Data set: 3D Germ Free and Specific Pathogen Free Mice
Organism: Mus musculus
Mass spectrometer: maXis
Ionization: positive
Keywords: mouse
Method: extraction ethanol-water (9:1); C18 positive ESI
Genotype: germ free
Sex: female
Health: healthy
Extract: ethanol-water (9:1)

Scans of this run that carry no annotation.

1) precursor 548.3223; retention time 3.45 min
[129.1068, 290],[156.0801, 325],[199.1820, 1000],[203.1065, 333],[215.1428, 390],[227.1778, 923],[228.1797, 295],[230.1172, 268],[231.1018, 471],[244.1660, 375],[255.0813, 318],[292.1323, 271],[302.1323, 266],[471.2939, 256].

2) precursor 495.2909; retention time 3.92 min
[120.0858, 528],[136.0809, 194],[164.9411, 192],[175.1209, 277],[219.1508, 1000],[220.1557, 205],[224.1407, 175],[229.1513, 280],[233.1656, 319],[234.1745, 238],[245.0906, 210],[247.1466, 518],[261.1637, 197],[398.2552, 168].

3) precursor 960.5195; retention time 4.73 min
[95.0181, 143],[141.0255, 239],[147.0673, 264],[163.0693, 211],[207.1762, 183],[219.1768, 157],[233.1919, 328],[249.1796, 211],[421.3486, 370],[439.3570, 986],[440.3626, 173],[457.3610, 1000],[615.3832, 352],[616.3937, 207].

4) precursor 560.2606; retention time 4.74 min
[95.0917, 123],[110.0811, 137],[113.0272, 130],[120.0874, 207],[159.0951, 203],[172.1169, 192],[177.0598, 154],[216.1922, 126],[302.1312, 125],[306.1246, 126],[480.2732, 135],[506.2327, 126],[558.2413, 179],[560.2587, 1000].

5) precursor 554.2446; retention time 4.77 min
[143.1222, 31],[148.0110, 49],[260.1256, 26],[261.0883, 29],[298.8368, 26],[448.3578, 35],[500.2078, 44],[501.2137, 30],[518.2254, 45],[519.2304, 38],[536.2312, 76],[537.2434, 39],[538.2355, 32],[554.2443, 1000].

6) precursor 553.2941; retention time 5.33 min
[84.9318, 141],[122.0308, 141],[161.1343, 144],[179.0705, 144],[200.1407, 148],[206.1125, 189],[281.1291, 150],[322.9431, 153],[331.1858, 232],[399.3267, 310],[439.3147, 200],[475.3449, 210],[511.5445, 148],[553.2902, 1000].

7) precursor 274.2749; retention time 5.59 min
[99.0848, 104],[102.0989, 139],[125.0151, 100],[142.9868, 130],[167.0103, 157],[167.0771, 106],[185.9120, 124],[196.9782, 113],[215.0539, 111],[215.1239, 108],[230.2462, 159],[239.0431, 106],[256.2547, 210],[274.2717, 1000].

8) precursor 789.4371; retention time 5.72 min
[166.0638, 104],[184.0759, 102],[201.1288, 161],[203.1183, 97],[205.1376, 119],[255.1455, 113],[277.1536, 97],[315.1813, 107],[469.1256, 127],[532.1914, 100],[661.3165, 99],[746.9614, 102],[786.5903, 100],[789.4359, 1000].

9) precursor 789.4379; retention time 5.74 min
[173.0597, 128],[184.0747, 198],[186.1371, 120],[199.1771, 134],[237.1201, 132],[276.1682, 130],[292.1298, 122],[331.0580, 184],[442.9869, 122],[497.3335, 117],[529.3290, 140],[557.0784, 118],[576.1705, 151],[789.4332, 1000].

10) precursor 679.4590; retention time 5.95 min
[106.0591, 178],[120.0800, 150],[173.1304, 169],[175.1213, 148],[209.1601, 166],[211.1253, 152],[233.1760, 162],[325.2729, 139],[416.2138, 157],[433.0775, 182],[507.7659, 148],[517.2928, 150],[586.2685, 143],[679.4642, 1000].

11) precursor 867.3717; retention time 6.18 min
[157.1449, 58],[172.0911, 57],[269.2815, 55],[274.1275, 57],[374.1994, 63],[437.1946, 120],[453.1673, 1000],[454.1688, 262],[455.1604, 134],[455.2357, 71],[457.2628, 59],[465.7652, 72],[521.1522, 51],[621.3660, 63].

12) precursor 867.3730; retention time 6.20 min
[84.0913, 41],[130.0952, 52],[201.1191, 43],[203.1031, 52],[268.2289, 40],[353.2246, 46],[432.0564, 50],[437.1871, 93],[438.1999, 44],[450.8795, 41],[453.1669, 1000],[454.1682, 303],[455.1646, 160],[518.3107, 41].

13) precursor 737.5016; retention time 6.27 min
[120.0845, 96],[163.0400, 105],[189.0232, 102],[266.8766, 102],[283.1595, 96],[304.1149, 96],[330.8466, 98],[354.1595, 100],[417.0948, 95],[437.2025, 108],[517.3432, 95],[562.2949, 95],[655.4215, 102],[737.5011, 1000].

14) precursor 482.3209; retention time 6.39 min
[159.0942, 92],[184.0753, 1000],[184.1113, 120],[243.2348, 84],[292.0685, 98],[299.2598, 146],[310.8974, 74],[312.8492, 84],[343.1906, 78],[355.1357, 71],[370.0026, 76],[444.2050, 80],[461.1769, 90],[465.0012, 73].

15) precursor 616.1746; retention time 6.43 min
[99.0057, 101],[104.1131, 95],[142.9535, 110],[157.1995, 95],[235.1285, 95],[337.2715, 98],[391.7565, 104],[457.2388, 171],[555.1672, 109],[557.1620, 446],[557.2553, 126],[558.1710, 124],[614.1713, 95],[616.1749, 1000].

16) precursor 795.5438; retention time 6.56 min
[120.0906, 126],[184.0733, 133],[203.1123, 120],[258.0873, 126],[337.2688, 135],[478.2751, 200],[511.2330, 126],[522.2529, 128],[542.3085, 202],[582.2166, 120],[619.2651, 139],[673.1714, 133],[715.3671, 130],[795.5431, 1000].

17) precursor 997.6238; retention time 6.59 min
[104.1129, 116],[105.1194, 53],[184.0746, 117],[185.1403, 59],[206.9949, 60],[244.1687, 54],[259.2000, 54],[293.1020, 55],[512.9518, 53],[520.3383, 1000],[521.3384, 362],[522.3351, 76],[542.3124, 98],[543.3256, 104].

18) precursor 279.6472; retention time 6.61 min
[85.0344, 327],[86.1081, 515],[104.1134, 1000],[105.0767, 495],[112.9967, 723],[115.0096, 332],[131.0058, 782],[154.9495, 505],[158.0431, 361],[158.1105, 396],[180.9626, 549],[198.9709, 743],[228.9968, 500],[263.1934, 332].

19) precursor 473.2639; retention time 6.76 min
[93.0810, 73],[95.0957, 88],[125.0042, 71],[136.9325, 83],[195.0048, 77],[226.9412, 79],[239.2463, 76],[283.0924, 75],[313.2761, 388],[359.2463, 72],[396.3976, 76],[412.8871, 76],[433.2324, 1000],[467.2166, 108].

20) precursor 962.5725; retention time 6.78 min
[216.0659, 61],[313.2749, 364],[314.2786, 106],[358.9599, 61],[436.2821, 207],[437.2809, 76],[444.3398, 65],[454.2915, 1000],[455.2931, 395],[456.3008, 101],[478.2746, 61],[483.2581, 61],[504.3102, 72],[518.3347, 80].

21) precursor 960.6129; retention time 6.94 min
[216.0657, 44],[308.2946, 56],[339.2887, 233],[340.2923, 81],[419.2520, 40],[462.2980, 172],[463.3033, 65],[464.3024, 26],[480.3068, 1000],[481.3118, 274],[482.3115, 59],[482.3509, 37],[522.3555, 40],[523.3580, 26].

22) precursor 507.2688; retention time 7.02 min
[181.0699, 99],[184.0756, 1000],[195.0048, 235],[239.2767, 90],[269.0375, 103],[299.0089, 95],[313.2718, 315],[314.2799, 210],[335.2608, 108],[365.3042, 255],[415.2180, 104],[425.6875, 91],[433.2243, 96],[507.2668, 219].

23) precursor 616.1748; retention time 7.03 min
[87.0513, 94],[104.1111, 92],[140.0735, 96],[146.9861, 91],[161.0634, 95],[209.1081, 94],[257.0381, 98],[288.2086, 110],[322.2695, 184],[557.1624, 263],[558.1662, 319],[559.1712, 127],[614.2338, 105],[616.1755, 1000].

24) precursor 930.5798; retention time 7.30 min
[109.1038, 118],[277.8454, 101],[337.2753, 267],[338.2760, 121],[339.2779, 139],[341.3055, 1000],[342.2190, 117],[342.3109, 306],[343.3075, 118],[482.3202, 311],[483.3216, 285],[504.3053, 117],[660.8098, 110],[698.1873, 99].

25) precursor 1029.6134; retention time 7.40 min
[341.3056, 160],[461.2624, 151],[482.3268, 230],[483.3300, 134],[504.3049, 979],[505.3094, 452],[506.3080, 231],[546.3459, 259],[548.2946, 1000],[548.3654, 150],[549.2986, 271],[550.2950, 186],[574.3827, 123],[1029.6095, 167].

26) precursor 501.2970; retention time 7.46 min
[120.9710, 64],[173.0283, 43],[195.0080, 103],[301.1430, 48],[341.3034, 169],[342.3063, 72],[364.9686, 51],[381.2970, 43],[443.2492, 90],[443.3509, 44],[444.2493, 40],[461.2617, 1000],[462.2605, 136],[477.2437, 52].

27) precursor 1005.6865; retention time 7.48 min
[104.1129, 60],[105.1133, 25],[184.0768, 62],[431.8988, 29],[482.3178, 39],[483.3100, 28],[487.2899, 24],[506.0736, 27],[506.3588, 59],[523.7247, 28],[524.3694, 1000],[525.3750, 367],[526.3718, 101],[546.3557, 133].

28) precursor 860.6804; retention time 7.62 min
[113.0843, 62],[145.0862, 53],[237.1140, 55],[291.7461, 54],[300.2788, 53],[346.2698, 204],[386.1662, 54],[395.2345, 59],[488.3164, 61],[537.3943, 1000],[537.4542, 155],[538.3964, 415],[539.3938, 202],[623.5080, 68].

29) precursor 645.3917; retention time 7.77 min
[55.0672, 157],[85.0343, 141],[130.1041, 243],[171.1014, 176],[299.0844, 148],[321.2405, 243],[326.9560, 155],[344.2336, 148],[350.3049, 169],[370.2053, 155],[469.3607, 1000],[470.3703, 390],[471.3655, 183],[645.3862, 291].

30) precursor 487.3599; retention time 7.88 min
[107.0584, 108],[164.9287, 81],[195.0084, 84],[212.9925, 89],[225.1571, 77],[291.0135, 89],[295.1472, 94],[299.1573, 79],[315.1924, 88],[319.7151, 103],[325.1728, 86],[381.9167, 96],[429.2062, 98],[487.3585, 1000].

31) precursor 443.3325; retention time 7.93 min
[125.1040, 70],[138.1067, 67],[142.1632, 60],[184.9565, 64],[202.0601, 74],[215.0685, 63],[228.1883, 70],[315.2306, 87],[346.0506, 67],[354.3383, 67],[386.0996, 72],[441.3028, 172],[441.3441, 62],[443.3318, 1000].

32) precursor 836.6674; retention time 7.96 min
[184.0753, 359],[207.9981, 87],[233.1877, 74],[234.0506, 83],[260.9407, 82],[313.2747, 96],[323.2106, 81],[393.4380, 82],[460.1571, 100],[537.1136, 74],[537.3941, 1000],[538.3997, 330],[539.3991, 184],[650.5129, 103].

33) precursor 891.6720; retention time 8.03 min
[121.0905, 31],[377.2639, 29],[377.2946, 54],[509.1908, 30],[527.2502, 36],[530.2487, 29],[533.3659, 33],[534.5418, 33],[536.2712, 30],[537.3929, 1000],[538.3951, 531],[539.3943, 130],[540.3908, 54],[703.6716, 36].

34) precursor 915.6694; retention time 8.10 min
[147.0850, 82],[275.0992, 72],[378.2650, 73],[388.0945, 72],[401.3400, 78],[407.2113, 72],[524.6019, 73],[537.3944, 1000],[538.3982, 432],[539.1987, 84],[539.3926, 188],[540.4088, 76],[559.2934, 105],[911.5146, 77].

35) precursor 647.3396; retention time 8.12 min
[205.1004, 119],[231.0195, 107],[290.2132, 110],[293.1294, 105],[297.2344, 110],[302.3074, 144],[307.1584, 105],[347.1956, 135],[350.2737, 105],[360.0826, 123],[372.4231, 105],[377.2645, 298],[584.5796, 119],[647.3362, 1000].

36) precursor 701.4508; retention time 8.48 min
[140.0711, 73],[184.0770, 780],[190.0682, 93],[221.1391, 71],[272.0248, 85],[327.2226, 75],[367.1252, 73],[367.1937, 88],[368.2153, 76],[371.2454, 86],[373.2097, 1000],[373.2647, 135],[374.2176, 219],[375.2496, 104].

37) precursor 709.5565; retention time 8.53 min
[120.9923, 61],[185.0757, 85],[351.2520, 140],[352.6831, 55],[353.2671, 1000],[353.3093, 88],[354.2693, 289],[355.2690, 149],[369.1892, 53],[378.2898, 54],[379.2826, 798],[380.2861, 261],[450.2676, 53],[707.4855, 72].

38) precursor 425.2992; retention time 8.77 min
[77.0479, 374],[99.0217, 367],[119.0890, 343],[125.1132, 398],[140.0691, 374],[145.0792, 343],[146.0264, 349],[159.1723, 392],[177.1606, 398],[190.9987, 349],[194.1239, 380],[303.1657, 361],[324.3200, 1000],[325.3296, 488].

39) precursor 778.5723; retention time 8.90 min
[85.1132, 158],[184.0762, 1000],[431.3126, 149],[537.3970, 289],[577.5202, 177],[599.4914, 143],[635.5076, 214],[637.5554, 255],[637.6292, 130],[638.5544, 322],[639.5604, 218],[640.5588, 173],[645.0747, 138],[727.4025, 171].

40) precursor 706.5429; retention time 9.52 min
[117.0978, 99],[117.1149, 102],[144.0899, 96],[152.0762, 91],[177.1133, 94],[184.0775, 1000],[196.1122, 125],[240.9910, 113],[248.2495, 115],[282.2784, 116],[283.1666, 90],[391.1875, 104],[442.7248, 93],[545.5518, 85].

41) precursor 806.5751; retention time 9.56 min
[125.0107, 50],[139.8902, 53],[148.0895, 54],[170.1097, 48],[183.2225, 62],[184.0758, 1000],[185.0773, 101],[354.2845, 46],[473.4194, 53],[594.6633, 51],[665.5835, 103],[666.5848, 105],[747.4812, 56],[802.5958, 47].

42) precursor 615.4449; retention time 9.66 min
[89.0675, 110],[101.0792, 109],[147.1187, 86],[177.1144, 89],[188.1139, 119],[191.1770, 87],[201.1598, 98],[204.0855, 84],[261.2621, 86],[336.7548, 131],[387.2476, 86],[553.2426, 97],[613.5413, 92],[615.4417, 1000].

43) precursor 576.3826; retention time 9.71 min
[85.1076, 145],[177.1161, 130],[186.1233, 150],[210.1182, 134],[314.2322, 130],[397.2083, 130],[439.2539, 136],[526.2823, 132],[528.7020, 170],[560.5314, 213],[573.3743, 195],[573.4236, 210],[573.5199, 132],[576.3849, 1000].

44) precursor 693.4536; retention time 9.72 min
[113.0651, 56],[127.0433, 51],[160.0533, 52],[227.1276, 63],[228.1310, 51],[367.3191, 54],[374.7049, 56],[437.2122, 125],[438.2148, 75],[505.3487, 201],[506.3500, 109],[691.4615, 77],[691.5181, 65],[693.4521, 1000].

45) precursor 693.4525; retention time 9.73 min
[115.0798, 51],[162.9102, 45],[211.1006, 85],[235.1650, 49],[284.8237, 46],[351.2605, 56],[355.1619, 46],[367.3232, 87],[437.2108, 116],[438.2110, 51],[505.3475, 123],[506.3401, 92],[691.4453, 56],[693.4537, 1000].

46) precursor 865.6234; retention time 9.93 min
[100.1222, 127],[163.1030, 117],[191.1136, 111],[202.0402, 125],[233.1665, 113],[262.0561, 131],[273.1833, 113],[591.2791, 125],[599.4215, 109],[603.5275, 119],[810.4906, 147],[826.5109, 123],[861.6575, 115],[865.6241, 1000].

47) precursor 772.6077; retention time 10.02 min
[114.8432, 175],[125.0106, 183],[181.2018, 178],[183.2088, 186],[184.0743, 1000],[189.0828, 189],[210.1095, 214],[212.2587, 169],[310.3157, 178],[465.2238, 178],[629.5403, 322],[631.5533, 194],[727.4547, 200],[755.5911, 233].

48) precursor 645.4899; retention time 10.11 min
[101.1073, 50],[116.1272, 60],[149.1170, 48],[163.9141, 51],[165.0919, 67],[197.0816, 49],[233.1395, 55],[285.8078, 71],[310.2462, 53],[324.9538, 50],[325.1545, 64],[447.0171, 53],[643.6319, 66],[645.4934, 1000].

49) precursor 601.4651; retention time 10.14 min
[148.0920, 63],[148.9326, 65],[158.9666, 81],[179.0759, 73],[269.1934, 63],[291.2371, 63],[295.0797, 73],[337.2367, 58],[399.2918, 65],[429.2841, 67],[433.3422, 70],[471.4279, 63],[561.3660, 65],[601.4627, 1000].

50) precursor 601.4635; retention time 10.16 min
[166.1049, 125],[204.9641, 114],[205.1093, 129],[218.2080, 131],[281.1192, 162],[296.2966, 139],[313.2682, 104],[328.2049, 151],[343.1911, 112],[345.1456, 104],[518.8766, 151],[525.2534, 115],[599.3725, 114],[601.4672, 1000].

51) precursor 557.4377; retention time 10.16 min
[133.0936, 64],[221.1542, 66],[223.1036, 83],[230.9896, 81],[235.1745, 73],[265.2681, 83],[295.1173, 65],[303.1483, 65],[311.3291, 72],[337.1930, 77],[388.2866, 71],[485.6909, 70],[513.3671, 65],[557.4390, 1000].

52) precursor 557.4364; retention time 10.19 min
[123.0492, 89],[151.1552, 78],[185.0807, 104],[188.0454, 78],[299.3179, 68],[325.0391, 78],[363.3372, 88],[386.1693, 86],[398.3460, 70],[399.1677, 105],[480.3929, 102],[512.4113, 89],[518.7756, 81],[557.4373, 1000].

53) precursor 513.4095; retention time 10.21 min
[101.0951, 59],[109.1059, 72],[134.9526, 59],[170.2131, 66],[184.9590, 58],[185.1672, 73],[211.0382, 62],[233.1329, 61],[412.2723, 59],[452.2808, 68],[466.3948, 58],[467.1808, 59],[504.9511, 67],[513.4096, 1000].

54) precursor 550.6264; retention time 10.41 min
[113.0672, 129],[133.0933, 180],[217.0960, 136],[233.2270, 120],[245.1760, 122],[266.2072, 177],[266.9828, 131],[307.1651, 127],[312.1496, 127],[380.2572, 154],[530.8569, 127],[535.2076, 134],[548.4575, 166],[550.6228, 1000].

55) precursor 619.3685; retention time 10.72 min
[142.9445, 135],[164.9209, 160],[218.1552, 135],[254.2824, 155],[264.2654, 133],[321.1595, 130],[337.1638, 128],[338.3547, 150],[449.2095, 138],[492.5534, 150],[570.9107, 130],[595.4686, 135],[617.5043, 219],[619.3649, 1000].

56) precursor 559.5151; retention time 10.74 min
[85.1112, 106],[190.0925, 90],[192.1177, 88],[200.8634, 88],[222.9782, 85],[299.8545, 78],[320.2863, 85],[455.2572, 79],[472.3116, 79],[525.5980, 84],[536.8779, 78],[541.4752, 84],[557.4626, 88],[559.5120, 1000].

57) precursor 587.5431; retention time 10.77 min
[107.1112, 175],[141.0391, 136],[157.0345, 123],[162.9096, 182],[177.0935, 118],[192.9668, 149],[264.8848, 147],[305.2025, 132],[353.1816, 138],[518.3035, 125],[543.4928, 160],[584.2266, 138],[585.4619, 362],[587.5430, 1000].

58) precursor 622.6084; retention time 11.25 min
[163.0041, 140],[252.2706, 269],[254.2946, 144],[264.2705, 1000],[265.2723, 206],[282.3109, 184],[283.9688, 142],[353.1978, 154],[371.2156, 132],[483.3142, 134],[510.5528, 160],[619.3636, 297],[619.4560, 142],[620.3687, 240].

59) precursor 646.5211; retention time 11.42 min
[154.0878, 177],[191.1171, 183],[204.1039, 160],[217.1070, 292],[232.1341, 1000],[233.1356, 382],[264.2731, 365],[352.2844, 180],[402.2334, 183],[411.1407, 171],[546.4479, 180],[630.4970, 225],[631.2219, 191],[644.5829, 185].

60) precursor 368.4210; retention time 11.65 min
[86.1056, 118],[90.9828, 133],[111.0509, 107],[121.0765, 118],[135.0072, 125],[162.9995, 113],[184.8889, 111],[204.9738, 133],[301.1693, 111],[319.2681, 109],[324.3224, 271],[325.3327, 181],[329.2581, 109],[368.4211, 1000].
